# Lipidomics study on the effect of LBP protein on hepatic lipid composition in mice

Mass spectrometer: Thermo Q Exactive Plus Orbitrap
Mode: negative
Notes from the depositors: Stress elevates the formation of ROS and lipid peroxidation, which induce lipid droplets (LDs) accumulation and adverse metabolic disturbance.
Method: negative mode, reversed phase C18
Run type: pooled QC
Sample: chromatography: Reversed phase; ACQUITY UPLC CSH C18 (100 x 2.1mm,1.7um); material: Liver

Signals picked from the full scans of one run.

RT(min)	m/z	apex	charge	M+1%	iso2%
3.25	459.3244	9.3e4	-	-	-
3.25	565.1688	8.7e4	-	-	-
3.25	787.5476	8.1e4	-	-	-
3.25	204.0285	7.9e4	-	-	-
3.25	659.5222	7.2e4	-	-	-
3.28	607.4704	3.1e5	1	41	-
3.28	735.5165	2.2e5	-	-	-
3.28	248.8981	1.7e5	-	-	-
3.28	500.2046	1.4e5	-	-	-
3.28	544.1397	1.4e5	-	-	-
3.28	747.4218	1.1e5	1	44	-
3.28	343.2469	9.3e4	-	-	-
3.28	349.2361	9.0e4	-	-	-
3.28	455.0991	8.5e4	-	-	-
3.30	304.9121	8.2e5	-	-	-
3.30	449.1605	7.4e5	1	29	22
3.30	351.2518	2.9e5	-	-	-
3.30	490.1628	2.9e5	1	33	-
3.30	489.1874	2.5e5	-	-	-
3.30	439.1316	2.0e5	1	26	32
3.30	707.3943	1.8e5	1	47	42
3.30	494.1581	1.7e5	1	31	-
3.30	485.1976	1.7e5	-	-	-
3.30	517.1469	1.5e5	-	-	-
3.30	402.8824	1.5e5	-	-	-
3.30	501.1753	1.5e5	-	-	-
3.30	203.0585	1.4e5	-	-	-
3.30	417.2107	1.3e5	-	-	-
3.30	653.1221	1.3e5	-	-	-
3.30	631.1329	1.2e5	-	-	-
3.30	558.1505	1.0e5	-	-	-
3.30	767.1071	1.0e5	-	-	-
3.30	715.0920	9.6e4	-	-	-
3.30	823.4036	8.5e4	-	-	-
3.30	447.1262	8.0e4	-	-	-
3.30	413.2065	7.6e4	-	-	-
3.30	615.1522	7.5e4	-	-	-
3.30	447.9063	7.2e4	-	-	-
3.30	569.1631	7.0e4	-	-	-
3.32	310.9289	8.5e5	1	6	-
3.32	371.2179	6.2e5	1	22	-
3.32	326.9012	4.1e5	-	-	-
3.32	320.8841	3.7e5	-	-	-
3.32	288.9345	2.7e5	1	21	-
3.32	239.9012	2.3e5	-	-	-
3.32	515.1863	2.2e5	1	29	-
3.32	226.9641	2.0e5	-	-	-
3.32	258.9140	1.9e5	-	-	-
3.32	699.1203	1.8e5	-	-	-
3.32	539.1697	1.8e5	1	31	-
3.32	439.2052	1.8e5	-	-	-
3.32	294.9513	1.6e5	-	-	-
3.32	433.1880	1.5e5	-	-	-
3.32	316.8852	1.5e5	-	-	-
3.32	772.4731	1.4e5	1	50	-
3.32	463.1885	1.2e5	-	-	-
3.32	563.1455	1.1e5	-	-	-
3.32	726.4525	9.9e4	-	-	-
3.32	465.2043	9.1e4	-	-	-
3.32	637.1497	8.7e4	-	-	-
3.32	662.4368	8.5e4	-	-	-
3.32	585.1356	8.4e4	-	-	-
3.32	404.8793	8.2e4	-	-	-
3.32	267.0716	7.1e4	-	-	-
3.34	242.9417	9.3e5	1	5	-
3.34	384.8723	1.5e5	-	-	-
3.34	335.8886	1.3e5	-	-	-
3.34	647.1051	9.2e4	-	-	-
3.34	214.9985	7.7e4	-	-	-
3.37	692.4472	2.8e5	1	47	-
3.37	342.2448	1.0e5	-	-	-
3.37	452.8598	9.7e4	-	-	-
3.37	618.3746	7.9e4	-	-	-
3.39	314.2398	7.1e4	-	-	-
3.41	356.9205	1.1e5	-	-	-
3.41	414.8869	7.2e4	-	-	-
3.43	228.9583	7.2e4	-	-	-
3.48	329.2465	4.3e5	1	23	-
3.48	554.3793	1.9e5	1	31	-
3.48	507.1182	1.7e5	1	37	26
3.48	650.3619	1.4e5	-	-	-
3.48	461.1135	1.1e5	1	34	-
3.48	585.3550	9.4e4	1	43	-
3.50	582.3748	8.6e5	1	33	7
3.52	477.3016	2.2e5	1	18	-
3.52	466.1636	2.1e5	1	33	-
3.52	491.1869	1.8e5	1	22	-
3.52	439.1886	1.1e5	-	-	-
3.52	347.2180	1.0e5	-	-	-
3.52	775.4033	9.0e4	1	44	-
3.52	425.1607	8.0e4	-	-	-
3.52	333.1331	7.9e4	-	-	-
3.55	463.2861	6.9e5	1	33	-
3.55	515.1696	1.6e5	1	32	-
3.55	532.2986	1.3e5	1	31	-
3.55	354.2991	1.2e5	-	-	-
3.55	534.1505	1.2e5	-	-	-
3.55	699.4224	1.1e5	-	-	-
3.55	473.3031	7.7e4	-	-	-
3.57	231.9298	5.2e5	-	-	-
3.57	299.9171	1.2e5	-	-	-
3.57	455.3142	7.4e4	-	-	-
3.57	582.8176	7.0e4	-	-	-
3.59	465.1877	1.7e5	1	23	-
3.59	377.0831	7.9e4	-	-	-
3.62	402.2989	1.5e5	1	43	-
3.62	381.2600	1.4e5	1	17	-
3.62	602.1386	8.9e4	-	-	-
3.64	541.1691	8.8e4	-	-	-
3.68	466.3276	3.3e5	1	26	-
3.68	562.3095	9.2e4	-	-	-
3.71	494.3223	7.3e5	1	29	5
3.73	643.2619	3.3e5	1	37	-
3.75	561.3549	1.4e5	1	33	-
3.75	551.3260	1.4e5	1	32	31
3.75	515.3494	7.2e4	1	41	-
3.80	790.4451	7.5e4	1	47	-
3.82	722.4578	5.8e5	1	40	10
3.87	329.2466	4.0e5	1	19	-
3.87	249.8062	1.0e5	-	-	-
3.89	669.2775	4.6e5	1	36	-
3.89	587.3708	2.3e5	1	35	-
3.89	577.3421	1.8e5	1	50	36
3.89	541.3650	9.1e4	-	-	-
3.91	604.3609	8.3e4	-	-	-
3.98	305.2466	2.1e5	1	22	-
4.12	585.2511	7.9e4	1	48	-
4.14	601.2763	6.7e5	1	34	9
4.14	595.2594	3.7e5	1	21	-
4.14	247.8080	2.2e5	-	-	-
4.14	523.2596	1.6e5	-	-	-
4.14	737.2506	1.5e5	1	51	-
4.14	953.5931	1.1e5	1	61	-
4.14	549.2624	1.0e5	-	-	-
4.14	634.4060	9.0e4	-	-	-
4.16	550.2792	4.7e5	1	34	-
4.16	669.2632	3.3e5	1	29	-
4.16	663.2463	3.1e5	1	41	11
4.16	468.2985	2.8e5	-	-	-
4.16	731.2327	2.2e5	1	34	-
4.16	799.2206	1.4e5	-	-	-
4.16	679.2189	1.1e5	-	-	-
4.16	591.2475	7.6e4	-	-	-
4.16	805.2372	7.5e4	-	-	-
4.16	525.2568	7.5e4	-	-	-
4.16	747.2060	7.4e4	-	-	-
4.16	867.2066	7.2e4	-	-	-
4.19	611.2317	7.9e4	1	41	-
4.21	815.1935	8.9e4	-	-	-
4.23	664.3772	1.4e5	1	49	-
4.23	732.3645	7.1e4	-	-	-
4.25	403.2616	1.2e5	1	26	-
4.28	622.4057	7.8e4	-	-	-
4.34	566.8341	8.8e4	-	-	-
4.37	305.2466	1.0e5	-	-	-
4.37	368.8866	9.6e4	-	-	-
4.39	655.1561	1.4e5	1	52	36
4.41	313.0765	1.4e5	-	-	-
4.50	331.2621	3.1e5	1	26	-
4.50	353.2675	1.3e5	-	-	-
4.55	440.8860	6.0e5	-	-	-
4.55	254.9150	1.9e5	-	-	-
4.55	441.1878	1.9e5	-	-	-
4.55	510.1507	1.4e5	-	-	-
4.55	576.3256	1.3e5	-	-	-
4.55	570.8437	1.1e5	-	-	-
4.55	677.4209	8.4e4	-	-	-
4.55	377.0832	7.8e4	-	-	-
4.55	578.1386	7.6e4	-	-	-
4.57	442.1638	2.4e5	1	33	-
4.57	467.1869	2.0e5	1	33	-
4.57	651.4222	1.7e5	1	46	-
4.57	415.1888	1.5e5	1	18	-
4.57	534.3530	1.2e5	1	28	-
4.57	594.3927	1.2e5	1	49	-
4.57	236.1036	8.9e4	-	-	-
4.57	294.1772	8.5e4	-	-	-
4.57	762.4891	8.3e4	1	47	-
4.57	215.0307	8.3e4	-	-	-
4.57	391.2059	7.2e4	-	-	-
4.59	231.9299	7.1e5	-	-	-
4.59	524.8456	3.0e5	-	-	-
4.59	491.1701	2.1e5	1	24	-
4.59	660.8205	1.4e5	-	-	-
4.59	727.4031	1.3e5	1	43	-
4.59	535.3044	1.3e5	1	30	-
4.59	517.1691	9.4e4	1	36	-
4.59	323.2186	9.1e4	-	-	-
4.59	459.3241	9.0e4	-	-	-
4.59	502.8560	8.5e4	-	-	-
4.59	712.8347	8.4e4	-	-	-
4.62	618.8486	1.2e5	-	-	-
4.62	518.8285	8.7e4	-	-	-
4.62	406.8781	7.3e4	-	-	-
4.64	586.8164	8.6e4	-	-	-
4.73	479.3170	5.3e5	1	24	-
4.73	634.8215	8.2e4	-	-	-
4.75	576.8606	3.4e5	-	-	-
4.75	388.8714	2.9e5	-	-	-
4.75	650.8648	1.8e5	1	19	-
